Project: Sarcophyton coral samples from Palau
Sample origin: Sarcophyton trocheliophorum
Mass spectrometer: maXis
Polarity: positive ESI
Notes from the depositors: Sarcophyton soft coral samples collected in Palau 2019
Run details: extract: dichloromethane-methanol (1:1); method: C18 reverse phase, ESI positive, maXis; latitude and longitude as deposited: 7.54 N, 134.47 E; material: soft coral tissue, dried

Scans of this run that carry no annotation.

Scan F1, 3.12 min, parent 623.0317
**below 10%** 269.923 / 331.943 / 351.951 / 395.959 / 457.984
**10-50%** 393.963 / 413.972 / 415.966 / 455.983 / 475.991 / 477.985 / 541.009 / 558.014
**above 50% of base peak** 540.004 / 623.032

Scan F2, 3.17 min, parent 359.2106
**below 10%** 93.038 / 105.039 / 119.056 / 121.072 / 133.077 / 145.078 / 157.077 / 159.093 / 171.094 / 211.131 / 283.152 / 301.166 / 314.172 / 327.182 / 341.197
**10-50%** 313.166 / 357.195
**above 50% of base peak** 359.210

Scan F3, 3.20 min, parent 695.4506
**below 10%** 283.154 / 285.133 / 299.150 / 314.170 / 327.183 / 342.205 / 343.212 / 358.199 / 362.229
**10-50%** 313.166 / 341.199 / 357.195 / 360.214 / 361.226
**above 50% of base peak** 359.210

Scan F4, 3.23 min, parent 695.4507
**below 10%** 299.149 / 314.170 / 342.205 / 344.220 / 358.196 / 362.230 / 373.192 / 375.205 / 377.220 / 693.433
**10-50%** 313.166 / 341.199 / 343.215 / 357.194 / 360.215 / 361.225
**above 50% of base peak** 359.211

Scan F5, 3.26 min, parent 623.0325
**below 10%** 269.924 / 289.929 / 343.215 / 351.949 / 395.961 / 457.977 / 478.986
**10-50%** 331.940 / 393.963 / 413.969 / 415.965 / 455.983 / 475.990 / 477.984 / 541.006 / 558.013
**above 50% of base peak** 540.003 / 623.032

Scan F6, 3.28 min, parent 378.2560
**10-50%** 107.054 / 135.053 / 149.069 / 151.051 / 177.069 / 189.070 / 191.087 / 205.105 / 273.171 / 283.155 / 301.166 / 339.182 / 359.207 / 376.243
**above 50% of base peak** 163.052 / 165.068 / 203.087 / 333.195

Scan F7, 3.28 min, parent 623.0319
**below 10%** 287.934 / 289.930 / 331.944 / 343.213 / 351.952 / 353.946 / 457.980 / 541.008
**10-50%** 393.963 / 413.969 / 415.966 / 455.981 / 475.990 / 477.985 / 558.014
**above 50% of base peak** 540.004 / 623.032

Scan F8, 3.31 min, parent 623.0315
**below 10%** 289.930 / 331.942 / 345.230 / 351.950 / 413.970 / 415.966 / 457.977 / 478.982 / 541.008
**10-50%** 343.214 / 344.217 / 393.962 / 455.982 / 475.991 / 477.986 / 558.016
**above 50% of base peak** 540.003 / 623.031

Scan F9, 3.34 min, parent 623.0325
**below 10%** 289.930 / 343.215 / 351.950 / 457.978 / 478.984 / 541.003
**10-50%** 331.944 / 393.963 / 413.971 / 415.969 / 455.983 / 475.991 / 477.985 / 558.015
**above 50% of base peak** 540.004 / 623.031

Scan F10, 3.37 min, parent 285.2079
**10-50%** 93.038 / 121.072 / 135.090 / 211.128
**above 50% of base peak** 105.039 / 107.055 / 119.057 / 131.059 / 133.074 / 143.059 / 145.075 / 157.077 / 159.093 / 169.079 / 171.093 / 173.112 / 183.096 / 185.110

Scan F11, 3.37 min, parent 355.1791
**below 10%** 121.073
**10-50%** 91.022 / 93.036 / 107.055 / 117.040 / 119.056 / 125.067 / 133.075 / 145.077 / 151.090 / 157.077 / 171.094 / 183.094 / 197.080 / 339.185 / 341.200 / 353.167
**above 50% of base peak** 355.179

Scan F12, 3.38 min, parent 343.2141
**below 10%** 105.039 / 107.055 / 121.073 / 133.075 / 135.090 / 143.060 / 147.091 / 155.061 / 157.077 / 159.093 / 161.108 / 199.130 / 267.195
**10-50%** 119.057 / 145.075 / 328.252 / 341.196
**above 50% of base peak** 343.214

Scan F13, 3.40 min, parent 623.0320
**below 10%** 269.924 / 331.943 / 343.215 / 351.952 / 353.946 / 413.972 / 457.979 / 478.983 / 541.005
**10-50%** 393.963 / 415.965 / 455.982 / 475.989 / 477.985 / 558.016
**above 50% of base peak** 540.004 / 623.032

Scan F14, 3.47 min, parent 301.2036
**10-50%** 93.037 / 121.072 / 143.059 / 169.078 / 171.094 / 173.111 / 183.095 / 185.111 / 199.128
**above 50% of base peak** 105.039 / 107.055 / 119.057 / 131.058 / 133.074 / 145.075 / 147.091 / 157.077 / 159.093

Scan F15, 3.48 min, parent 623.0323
**below 10%** 289.930 / 331.946 / 351.952 / 395.960 / 413.971 / 457.977 / 478.980 / 541.009
**10-50%** 393.963 / 415.965 / 455.982 / 475.990 / 477.985 / 558.017
**above 50% of base peak** 540.004 / 623.032

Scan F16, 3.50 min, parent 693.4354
**below 10%** 204.093 / 342.204 / 343.182 / 356.183 / 623.388
**10-50%** 259.117 / 329.198 / 341.198 / 343.214 / 355.179 / 358.199 / 360.213 / 361.226 / 375.242 / 376.248 / 693.434
**above 50% of base peak** 357.196 / 359.210

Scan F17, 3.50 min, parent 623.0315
**below 10%** 289.932 / 291.926 / 331.943 / 351.951 / 353.949 / 373.956 / 411.977 / 415.966 / 457.980 / 541.004
**10-50%** 393.962 / 413.971 / 455.985 / 475.989 / 477.986 / 558.014
**above 50% of base peak** 540.003 / 623.032

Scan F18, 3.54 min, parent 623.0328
**below 10%** 269.922 / 331.942 / 333.940 / 351.951 / 353.947 / 478.983 / 541.009
**10-50%** 393.964 / 413.971 / 415.965 / 455.982 / 475.991 / 477.985 / 558.013
**above 50% of base peak** 540.004 / 623.032

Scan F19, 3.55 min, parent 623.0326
**below 10%** 269.922 / 289.930 / 291.925 / 331.945 / 351.952 / 353.948 / 373.953 / 395.960 / 541.009
**10-50%** 393.964 / 413.971 / 415.966 / 455.982 / 475.989 / 477.985 / 558.015
**above 50% of base peak** 540.004 / 623.031

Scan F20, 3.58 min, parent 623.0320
**below 10%** 289.931 / 329.947 / 331.944 / 351.953 / 353.947 / 373.956 / 457.980 / 478.978
**10-50%** 393.963 / 413.970 / 415.966 / 455.982 / 475.990 / 477.985 / 541.006 / 558.015
**above 50% of base peak** 540.005 / 623.032

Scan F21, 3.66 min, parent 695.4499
**below 10%** 204.094 / 373.228 / 377.220
**10-50%** 259.115 / 341.200 / 342.206 / 343.181 / 343.213 / 345.230 / 357.194 / 358.198 / 360.213 / 361.225 / 373.189 / 375.207 / 375.242 / 693.438
**above 50% of base peak** 359.209

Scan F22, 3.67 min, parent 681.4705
**below 10%** 147.053 / 327.183 / 327.219 / 344.218 / 347.235 / 356.184 / 358.195 / 360.213 / 362.230 / 363.236
**10-50%** 341.197 / 342.206 / 343.213 / 346.233 / 357.193 / 359.210 / 361.224
**above 50% of base peak** 345.230

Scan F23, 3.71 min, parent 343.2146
**below 10%** 81.034 / 105.040 / 107.056 / 119.056 / 131.059 / 145.077 / 147.091 / 157.078 / 159.094 / 161.108 / 171.095 / 173.109 / 325.204 / 326.204 / 328.253
**10-50%** 327.218 / 341.199
**above 50% of base peak** 343.214

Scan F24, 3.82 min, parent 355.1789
**below 10%** 91.019 / 142.052 / 145.073 / 341.192
**10-50%** 93.037 / 105.040 / 107.055 / 119.056 / 123.050 / 129.043 / 133.073 / 147.093 / 157.077 / 159.093 / 163.089 / 169.080 / 171.096
**above 50% of base peak** 355.179

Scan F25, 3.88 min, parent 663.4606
**below 10%** 325.203 / 341.198 / 346.233
**10-50%** 344.218 / 345.229
**above 50% of base peak** 343.215

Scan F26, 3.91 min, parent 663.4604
**below 10%** 291.144 / 325.199 / 328.184 / 328.221 / 342.201 / 357.193 / 359.246 / 360.213 / 361.227 / 375.242
**10-50%** 327.183 / 327.218 / 341.199 / 344.218 / 346.234 / 359.210
**above 50% of base peak** 343.214 / 345.229

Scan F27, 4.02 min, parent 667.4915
**below 10%** 347.238
**10-50%** 343.214 / 344.218 / 346.234
**above 50% of base peak** 345.230

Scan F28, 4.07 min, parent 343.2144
**below 10%** 93.038 / 105.038 / 107.055 / 119.056 / 121.073 / 131.058 / 133.074 / 145.076 / 147.089 / 157.077 / 159.091 / 173.109 / 185.109
**10-50%** 343.213
**above 50% of base peak** 341.199

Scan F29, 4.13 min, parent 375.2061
**below 10%** 107.056 / 121.072 / 133.074 / 147.093 / 159.094 / 185.112 / 302.172 / 317.189 / 341.197 / 357.197 / 359.213 / 373.191 / 373.221
**10-50%** 316.186 / 375.207
**above 50% of base peak** 315.182

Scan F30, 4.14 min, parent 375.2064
**below 10%** 93.037 / 105.038 / 107.055 / 121.073 / 133.074 / 145.078 / 147.091 / 159.091 / 173.110 / 189.069 / 357.195 / 359.210 / 373.199
**10-50%** 316.187 / 341.202 / 373.219 / 375.205
**above 50% of base peak** 315.182

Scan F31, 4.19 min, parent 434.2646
**below 10%** 136.046 / 219.139 / 287.204 / 351.206 / 352.253 / 357.166 / 372.271 / 375.174 / 419.239
**10-50%** 150.064 / 218.133 / 286.201 / 350.203 / 371.267
**above 50% of base peak** 370.262 / 434.265

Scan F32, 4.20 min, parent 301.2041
**10-50%** 129.042 / 135.090 / 169.078 / 173.109 / 185.110
**above 50% of base peak** 91.022 / 93.037 / 105.038 / 107.055 / 119.056 / 131.058 / 133.074 / 143.059 / 145.075 / 147.092 / 157.077 / 159.092 / 171.094

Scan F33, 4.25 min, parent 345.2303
**below 10%** 93.037 / 119.056 / 121.073 / 131.058 / 143.059 / 157.077 / 161.108 / 173.110 / 328.252
**10-50%** 105.039 / 107.055 / 133.075 / 135.090 / 145.075 / 147.091 / 159.093
**above 50% of base peak** 343.214 / 345.230

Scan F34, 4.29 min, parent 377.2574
**below 10%** 95.015 / 107.054 / 119.057 / 121.072 / 123.052 / 133.074 / 135.090 / 147.055 / 147.090 / 159.092 / 171.093 / 173.111 / 329.198 / 339.183 / 357.193 / 359.208
**above 50% of base peak** 375.243 / 377.258

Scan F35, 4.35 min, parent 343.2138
**below 10%** 93.038 / 105.039 / 107.055 / 119.057 / 121.072 / 122.982 / 131.059 / 145.074 / 159.009 / 169.078 / 275.120 / 285.140 / 326.175
**10-50%** 140.996 / 325.172 / 327.219
**above 50% of base peak** 341.198 / 343.214

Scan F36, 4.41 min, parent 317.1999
**10-50%** 185.110
**above 50% of base peak** 91.021 / 93.037 / 105.039 / 107.055 / 119.057 / 121.073 / 131.058 / 133.074 / 143.060 / 145.076 / 147.092 / 157.077 / 159.093 / 169.078 / 171.094 / 173.110 / 183.095

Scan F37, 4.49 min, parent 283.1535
**10-50%** 107.055 / 119.058 / 121.073 / 133.073 / 135.090 / 143.061 / 147.090 / 169.077 / 173.110 / 185.110 / 211.130 / 227.163
**above 50% of base peak** 105.039 / 131.057 / 145.075 / 157.077 / 159.093 / 171.094

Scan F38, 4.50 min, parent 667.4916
**below 10%** 347.236
**10-50%** 343.214 / 344.217 / 346.234
**above 50% of base peak** 345.230

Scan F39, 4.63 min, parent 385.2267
**below 10%** 95.053 / 105.039 / 107.054 / 109.071 / 119.057 / 121.072 / 133.074 / 135.090 / 145.075 / 147.091 / 157.077 / 159.093 / 173.110 / 326.207 / 327.216
**10-50%** 325.203 / 367.215
**above 50% of base peak** 385.226

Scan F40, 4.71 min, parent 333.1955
**below 10%** 109.071 / 119.056 / 121.072 / 175.090 / 190.075 / 191.086 / 204.091 / 205.103 / 217.102 / 283.156 / 301.168
**10-50%** 137.069 / 149.071 / 166.071 / 177.069 / 189.070 / 203.087
**above 50% of base peak** 165.068

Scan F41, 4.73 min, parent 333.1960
**10-50%** 93.037 / 95.053 / 105.038 / 107.055 / 108.059 / 109.071 / 119.057 / 121.072 / 133.074 / 135.090 / 145.075 / 147.091 / 149.071 / 159.093 / 189.071 / 203.087 / 331.272
**above 50% of base peak** 165.067

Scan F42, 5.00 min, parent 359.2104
**below 10%** 95.052 / 105.039 / 107.054 / 119.056 / 133.075 / 145.074 / 159.093 / 183.097 / 329.232
**10-50%** 149.071 / 244.123 / 327.181 / 344.217 / 357.194 / 357.228
**above 50% of base peak** 243.119 / 343.215 / 359.212

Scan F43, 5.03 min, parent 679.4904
**below 10%** 326.210 / 329.200 / 342.205 / 346.234 / 357.194 / 357.231
**10-50%** 243.119 / 325.203 / 327.218 / 341.198 / 344.218 / 345.231 / 359.211 / 360.212 / 360.251 / 361.224
**above 50% of base peak** 343.215 / 359.247

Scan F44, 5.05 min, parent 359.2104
**below 10%** 121.074 / 131.057 / 145.075 / 159.093 / 173.070 / 188.096 / 231.118 / 257.134 / 315.180 / 328.186 / 344.221 / 357.194 / 357.226
**10-50%** 244.122 / 327.183 / 343.216 / 359.210
**above 50% of base peak** 243.119

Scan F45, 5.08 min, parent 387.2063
**below 10%** 107.055 / 119.057 / 121.072 / 131.058 / 133.075 / 135.090 / 145.075 / 147.092 / 159.092 / 161.109 / 175.126 / 327.219 / 367.215 / 368.219 / 371.181
**10-50%** 325.203 / 387.207
**above 50% of base peak** 385.227

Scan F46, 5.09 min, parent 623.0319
**below 10%** 269.922 / 289.931 / 331.942 / 351.952 / 353.947 / 413.970 / 457.982 / 559.015
**10-50%** 393.964 / 415.966 / 455.984 / 475.990 / 477.985 / 541.004 / 558.015
**above 50% of base peak** 540.004 / 623.033

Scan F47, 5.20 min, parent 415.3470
**below 10%** 97.044 / 113.041 / 117.045 / 133.071 / 141.040 / 158.057 / 159.055 / 357.230 / 361.314 / 379.323 / 380.310 / 381.313 / 397.336 / 398.322 / 415.351
**10-50%** 70.028 / 116.041
**above 50% of base peak** 115.057

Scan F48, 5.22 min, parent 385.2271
**below 10%** 81.035 / 93.035 / 95.053 / 107.055 / 133.075 / 135.091 / 145.076 / 147.091 / 159.092 / 323.189 / 328.186 / 383.209
**10-50%** 119.056 / 325.203 / 328.222 / 385.226
**above 50% of base peak** 327.182 / 327.219

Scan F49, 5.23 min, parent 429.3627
**below 10%** 85.049 / 116.041 / 131.062 / 133.076 / 148.090 / 173.069 / 375.330 / 393.343 / 394.336 / 412.353
**10-50%** 155.058 / 367.216 / 411.352
**above 50% of base peak** 84.046 / 129.075 / 130.059 / 147.087 / 429.364

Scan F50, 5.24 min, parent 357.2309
**below 10%** 117.040 / 155.062 / 157.074 / 253.181 / 339.152 / 341.194
**10-50%** 105.039 / 119.057 / 129.043 / 143.059 / 145.075 / 171.095 / 327.222 / 343.215 / 355.177 / 355.214 / 355.253
**above 50% of base peak** 357.233

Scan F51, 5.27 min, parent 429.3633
**below 10%** 84.926 / 130.077 / 155.056 / 173.070 / 343.185 / 389.193 / 412.357
**10-50%** 84.046 / 116.041 / 130.058 / 147.088 / 367.217 / 372.185 / 411.353 / 427.241 / 429.363
**above 50% of base peak** 129.074 / 371.180

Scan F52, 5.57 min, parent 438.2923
**10-50%** 104.076 / 174.113 / 179.120 / 267.271 / 275.186 / 284.282 / 321.170 / 341.166 / 359.176 / 361.152 / 363.149 / 364.257 / 377.145 / 379.166 / 381.200 / 438.291
**above 50% of base peak** 144.055 / 266.270

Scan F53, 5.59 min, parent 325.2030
**10-50%** 107.054 / 119.056 / 133.075 / 137.032 / 145.075 / 157.077 / 159.094 / 233.084 / 241.097 / 248.107 / 249.087 / 255.094 / 257.084 / 267.196 / 294.113 / 301.122 / 309.207
**above 50% of base peak** 325.203

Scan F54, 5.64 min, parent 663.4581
**below 10%** 188.097 / 285.173 / 328.220 / 342.202 / 357.194 / 357.231 / 663.458
**10-50%** 326.210 / 327.217 / 341.198 / 344.217 / 345.229 / 359.180 / 359.246 / 377.193 / 661.442
**above 50% of base peak** 325.203 / 343.215

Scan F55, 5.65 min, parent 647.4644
**below 10%** 264.252 / 326.209 / 329.233 / 341.199 / 342.202 / 344.216 / 345.229 / 502.495 / 520.506
**10-50%** 325.203 / 328.223 / 343.214
**above 50% of base peak** 327.219

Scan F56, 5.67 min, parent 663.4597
**below 10%** 231.119 / 243.119 / 285.169 / 297.171 / 342.203 / 360.250 / 377.192 / 661.445
**10-50%** 188.096 / 327.216 / 341.198 / 344.218 / 345.229 / 359.181 / 359.246
**above 50% of base peak** 325.203 / 326.211 / 343.214

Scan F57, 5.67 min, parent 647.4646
**below 10%** 188.097 / 264.253 / 330.236 / 339.184 / 341.199 / 344.218 / 345.201 / 359.182 / 363.211 / 502.494 / 520.507 / 645.447
**10-50%** 325.203 / 326.209 / 328.222 / 329.234 / 343.214
**above 50% of base peak** 327.219

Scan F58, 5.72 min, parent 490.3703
**below 10%** 105.079 / 133.077
**10-50%** 132.075
**above 50% of base peak** 104.076 / 490.370

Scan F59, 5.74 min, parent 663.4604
**below 10%** 133.035 / 231.119 / 298.174 / 311.186 / 326.209 / 327.214 / 341.198 / 342.203 / 345.225 / 359.182 / 359.246
**10-50%** 297.170 / 325.203 / 344.218
**above 50% of base peak** 343.214

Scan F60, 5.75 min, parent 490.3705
**below 10%** 105.080 / 109.071 / 121.073 / 133.075 / 147.090 / 159.092 / 180.079 / 313.263 / 341.171 / 347.183 / 359.181 / 375.175 / 377.191 / 432.247 / 433.251
**10-50%** 132.075
**above 50% of base peak** 104.076 / 490.371

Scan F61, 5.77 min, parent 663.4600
**below 10%** 243.156 / 283.153 / 298.173 / 311.186 / 327.214 / 341.197 / 345.229 / 359.181 / 359.246 / 661.445
**10-50%** 297.170 / 325.203 / 326.208 / 344.218
**above 50% of base peak** 343.214

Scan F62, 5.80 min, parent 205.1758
**below 10%** 106.044 / 109.071 / 122.076 / 129.041 / 131.059 / 135.091 / 147.091 / 203.042
**10-50%** 79.019 / 81.035 / 91.021 / 95.053 / 105.039 / 107.054 / 119.057 / 149.109
**above 50% of base peak** 93.037 / 121.073

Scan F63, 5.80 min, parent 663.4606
**below 10%** 283.155 / 313.170 / 357.192 / 360.250
**10-50%** 297.170 / 325.203 / 326.209 / 327.218 / 341.198 / 341.234 / 342.204 / 344.219 / 345.230 / 359.180 / 359.246 / 661.442 / 663.460
**above 50% of base peak** 343.214

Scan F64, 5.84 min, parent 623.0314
**below 10%** 172.999 / 234.959 / 289.930 / 331.944 / 351.951 / 457.979 / 541.006
**10-50%** 154.986 / 252.973 / 393.964 / 413.969 / 415.967 / 455.982 / 475.989 / 477.986 / 558.015
**above 50% of base peak** 540.004 / 623.031

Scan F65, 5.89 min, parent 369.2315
**10-50%** 95.052 / 105.039 / 107.056 / 109.071 / 119.056 / 121.072 / 133.073 / 145.075 / 147.091 / 157.077 / 159.093 / 161.109 / 171.094 / 173.110 / 185.112 / 213.144 / 269.213
**above 50% of base peak** 309.207

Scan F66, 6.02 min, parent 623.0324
**below 10%** 290.914 / 325.201 / 331.943 / 351.950 / 353.945 / 457.980 / 541.005 / 620.400 / 621.405
**10-50%** 393.964 / 413.970 / 415.966 / 455.986 / 475.992 / 477.986 / 558.015
**above 50% of base peak** 540.005 / 623.033

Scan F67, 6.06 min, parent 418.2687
**below 10%** 136.047 / 150.064 / 151.071 / 155.984 / 171.009 / 212.052 / 219.138 / 220.144 / 281.130 / 286.201 / 287.208 / 355.272 / 356.276 / 403.244 / 404.249
**10-50%** 218.133 / 354.267
**above 50% of base peak** 418.269

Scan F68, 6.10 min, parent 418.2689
**below 10%** 107.055 / 147.090 / 150.064 / 155.986 / 161.106 / 183.090 / 219.138 / 286.198 / 343.181 / 355.268 / 356.276 / 358.234 / 359.250 / 403.242 / 416.283
**10-50%** 218.131
**above 50% of base peak** 354.267 / 418.268

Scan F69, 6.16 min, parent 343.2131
**below 10%** 105.039 / 133.073 / 157.075 / 159.091 / 171.096 / 175.126 / 185.114 / 199.128 / 328.250 / 341.231
**10-50%** 93.038 / 107.056 / 119.055 / 145.075 / 161.108 / 227.162 / 341.199
**above 50% of base peak** 343.215

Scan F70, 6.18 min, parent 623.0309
**below 10%** 287.935 / 289.930 / 327.218 / 331.944 / 351.951 / 353.948 / 541.004 / 620.401 / 621.404
**10-50%** 393.962 / 413.973 / 415.967 / 455.983 / 475.988 / 477.985 / 558.014
**above 50% of base peak** 540.004 / 623.031

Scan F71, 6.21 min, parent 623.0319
**below 10%** 289.931 / 329.948 / 331.944 / 351.951 / 395.960 / 415.966 / 457.982 / 620.400 / 621.408
**10-50%** 393.963 / 413.970 / 455.983 / 475.991 / 477.984 / 541.008 / 558.016
**above 50% of base peak** 540.005 / 623.032

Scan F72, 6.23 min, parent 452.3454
**below 10%** 107.990 / 136.972 / 138.005 / 165.008 / 376.291 / 387.213 / 405.225 / 406.229 / 423.236 / 433.320 / 436.342
**10-50%** 108.974 / 126.003 / 164.024 / 182.036 / 432.318 / 435.336
**above 50% of base peak** 434.334

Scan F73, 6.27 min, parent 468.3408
**below 10%** 75.007 / 85.067 / 123.987 / 129.975 / 142.000 / 392.285 / 406.229 / 448.314 / 466.328
**10-50%** 98.952 / 154.986 / 172.998 / 295.306 / 312.313 / 327.315 / 405.227 / 425.294
**above 50% of base peak** 294.303

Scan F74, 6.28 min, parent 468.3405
**below 10%** 98.952 / 142.001 / 154.986 / 172.999 / 296.310 / 313.317 / 327.316 / 392.286 / 425.295 / 448.312
**10-50%** 295.307 / 312.314 / 466.325
**above 50% of base peak** 294.303
